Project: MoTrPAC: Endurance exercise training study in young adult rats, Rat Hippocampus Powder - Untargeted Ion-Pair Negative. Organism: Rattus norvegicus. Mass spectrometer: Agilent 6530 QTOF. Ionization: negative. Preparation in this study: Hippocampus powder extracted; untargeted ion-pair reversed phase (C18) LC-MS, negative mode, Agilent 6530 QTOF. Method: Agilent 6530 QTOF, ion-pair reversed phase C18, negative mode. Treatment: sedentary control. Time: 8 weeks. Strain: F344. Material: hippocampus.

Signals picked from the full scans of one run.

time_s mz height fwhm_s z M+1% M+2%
567 346.056 2.8e3 18 - - -
567 931.162 2.5e3 6 1 34 -
567 742.114 2.3e3 7 1 35 -
567 477.146 1.3e3 5 - - -
567 1036.320 1.0e3 8 - - -
568 130.052 2.1e3 11 - - -
568 953.135 1.9e3 11 1 59 -
568 284.089 1.3e3 7 - - -
568 890.136 1.3e3 7 1 37 -
568 1096.048 1.2e3 14 - - -
569 521.106 3.3e3 11 - - -
569 602.041 1.2e3 8 - - -
569 405.009 1.0e3 11 - - -
570 499.130 2.5e3 6 1 21 -
570 580.057 2.2e3 10 - - -
570 505.062 1.8e3 7 - - -
570 543.087 1.4e3 14 - - -
571 1095.044 4.2e3 13 - - -
571 387.044 2.7e3 10 1 21 -
571 937.148 2.0e3 5 1 45 -
571 718.140 1.7e3 5 1 20 -
571 88.041 1.7e3 12 - - -
571 759.114 1.6e3 9 1 44 -
571 546.106 1.5e3 7 1 37 -
571 1026.099 1.4e3 8 1 54 -
571 582.055 1.4e3 10 - - -
571 435.120 1.4e3 10 - - -
571 1020.088 1.1e3 6 - - -
571 935.141 1.1e3 9 - - -
571 805.093 1.0e3 4 - - -
572 1000.111 3.8e3 8 1 34 18
572 1028.104 3.5e3 5 - - -
572 415.035 3.4e3 8 - - -
572 740.117 1.9e3 7 1 23 -
572 1177.156 1.7e3 4 1 80 -
572 907.073 1.4e3 6 - - -
572 1044.096 1.4e3 13 - - -
572 976.116 1.4e3 11 1 56 105
572 959.129 1.2e3 5 1 49 -
572 710.039 1.2e3 5 - - -
572 688.059 1.2e3 6 - - -
572 843.035 1.1e3 4 - - -
572 929.054 1.0e3 6 - - -
573 612.066 2.5e3 7 1 28 -
573 1040.059 1.3e3 4 1 72 -
573 998.102 1.2e3 5 1 47 -
573 409.019 1.0e3 9 - - -
574 653.078 2.9e3 5 - - -
574 610.059 1.5e3 6 - - -
574 450.031 1.2e3 5 - - -
574 582.113 9.9e2 6 - - -
575 456.048 3.4e3 8 - - -
575 478.030 1.6e3 6 - - -
575 273.966 1.4e3 6 - - -
575 697.044 1.1e3 4 - - -
576 1169.126 3.0e3 6 - - -
576 974.105 2.5e3 4 - - -
576 1147.145 2.4e3 5 1 55 -
576 675.062 1.8e3 5 - - -
576 1191.108 1.8e3 5 - - -
576 996.086 1.6e3 4 1 67 -
576 673.052 1.6e3 5 - - -
576 799.061 1.4e3 13 1 40 -
577 961.081 1.9e3 6 - - -
577 862.054 1.1e3 6 - - -
578 856.070 3.7e3 5 1 27 17
578 1183.079 3.6e3 5 1 41 21
578 810.051 3.2e3 5 - - -
578 665.023 2.9e3 7 - - -
578 1106.074 1.8e3 5 - - -
578 832.034 1.7e3 4 - - -
578 1177.072 1.4e3 6 - - -
578 905.125 1.4e3 6 1 75 -
578 576.076 1.4e3 7 - - -
578 1155.079 1.3e3 6 - - -
578 927.107 1.2e3 5 - - -
578 591.092 1.0e3 8 - - -
578 1128.053 1.0e3 7 - - -
579 834.089 4.5e3 6 1 37 -
579 665.066 4.5e3 7 - - -
579 382.100 4.4e3 6 - - -
579 1084.091 2.4e3 5 1 44 -
579 878.054 2.2e3 5 - - -
579 662.048 1.9e3 7 1 40 -
579 740.023 1.7e3 6 - - -
579 687.049 1.4e3 6 - - -
579 661.028 1.2e3 7 - - -
579 963.149 1.1e3 6 - - -
579 547.004 1.0e3 6 - - -
580 207.015 3.1e3 7 - - -
580 138.971 2.0e3 5 - - -
580 968.044 2.0e3 7 1 47 -
580 1067.037 2.0e3 7 - - -
580 639.044 1.8e3 5 - - -
580 135.030 1.7e3 8 - - -
580 1039.041 1.2e3 5 - - -
580 1108.089 1.1e3 6 - - -
580 694.000 1.0e3 5 - - -
580 275.019 1.0e3 6 - - -
580 1130.067 1.0e3 4 - - -
581 718.040 4.0e3 6 1 32 -
581 962.067 3.7e3 6 1 34 -
581 682.128 2.1e3 15 1 22 -
581 672.020 2.0e3 6 - - -
581 762.006 1.3e3 5 - - -
581 601.992 1.2e3 5 - - -
582 1006.032 1.9e3 5 - - -
582 548.978 1.5e3 7 - - -
582 160.045 1.1e3 5 - - -
582 424.978 1.1e3 6 - - -
583 929.006 4.4e3 6 1 37 18
583 868.002 4.0e3 6 1 37 -
583 463.999 3.9e3 6 - - -
583 504.078 3.6e3 7 - - -
583 526.996 2.7e3 7 - - -
583 678.097 2.7e3 6 1 27 -
583 889.984 2.1e3 5 - - -
583 146.966 1.8e3 5 - - -
583 950.992 1.8e3 6 - - -
583 649.992 1.6e3 4 - - -
583 807.002 1.4e3 7 - - -
583 191.019 1.3e3 13 - - -
583 357.077 1.0e3 5 - - -
584 628.009 1.6e3 6 - - -
584 487.972 1.2e3 4 - - -
584 766.040 1.1e3 6 - - -
585 61.989 3.0e3 15 - - -
585 184.986 1.5e3 6 - - -
585 369.276 1.3e3 7 - - -
585 1168.048 1.2e3 8 - - -
585 137.038 1.1e3 7 - - -
585 965.975 1.1e3 4 - - -
586 539.985 2.7e3 5 - - -
586 59.015 1.7e3 9 - - -
586 1004.991 1.5e3 5 - - -
586 928.061 1.5e3 6 - - -
586 561.966 1.4e3 8 1 50 -
586 708.143 1.0e3 7 - - -
587 507.140 2.4e3 7 1 24 -
587 282.953 2.0e3 6 - - -
587 883.996 1.7e3 5 - - -
588 959.984 3.5e3 5 1 35 -
588 827.046 2.2e3 7 1 26 -
588 605.107 1.4e3 5 - - -
588 306.077 1.1e3 6 - - -
589 1107.139 4.6e3 5 1 50 -
589 806.047 4.2e3 5 - - -
589 882.033 3.6e3 4 - - -
589 1129.121 2.3e3 3 - - -
589 1068.118 1.7e3 4 - - -
589 1126.044 1.1e3 6 - - -
590 1146.046 3.7e3 3 1 41 17
590 696.143 3.1e3 9 1 42 -
590 1104.047 3.0e3 6 1 41 -
590 768.102 1.8e3 4 - - -
590 771.076 1.5e3 4 - - -
590 1180.031 1.3e3 5 - - -
590 266.959 1.1e3 5 - - -
591 1048.075 4.7e3 5 1 37 -
591 798.935 3.6e3 4 - - -
591 641.204 2.5e3 8 - - -
591 820.916 1.9e3 3 - - -
591 1042.059 1.7e3 5 - - -
591 1045.139 1.6e3 5 - - -
591 662.103 1.4e3 4 - - -
591 1102.077 1.3e3 4 - - -
591 1189.110 1.2e3 4 - - -
592 782.015 3.3e3 9 1 23 -
592 885.968 3.2e3 5 - - -
592 722.948 2.9e3 9 - - -
592 436.956 2.6e3 6 - - -
592 1169.092 2.5e3 6 1 60 35
592 1135.110 1.5e3 8 - - -
592 545.974 1.5e3 9 - - -
592 1160.909 1.4e3 5 - - -
592 907.954 1.4e3 4 - - -
592 360.970 1.3e3 6 - - -
592 1122.010 1.1e3 8 - - -
593 523.991 3.9e3 8 - - -
593 720.011 3.2e3 7 1 39 -
593 685.006 3.0e3 6 - - -
593 869.049 2.5e3 15 - - -
593 1171.966 2.0e3 9 - - -
593 345.009 1.6e3 6 - - -
593 831.961 1.4e3 4 - - -
593 716.937 1.1e3 6 - - -
593 973.000 1.1e3 8 - - -
593 863.984 1.0e3 6 - - -
594 1018.981 4.7e3 7 1 31 -
594 772.038 4.2e3 7 - - -
594 781.037 3.1e3 9 - - -
594 1143.966 2.4e3 7 - - -
594 807.046 2.2e3 11 - - -
594 1136.025 1.9e3 8 - - -
594 912.075 1.8e3 7 - - -
594 803.971 1.7e3 9 - - -
594 905.963 1.6e3 7 - - -
594 1134.018 1.6e3 11 - - -
594 1046.983 1.3e3 7 - - -
594 449.007 1.1e3 11 - - -
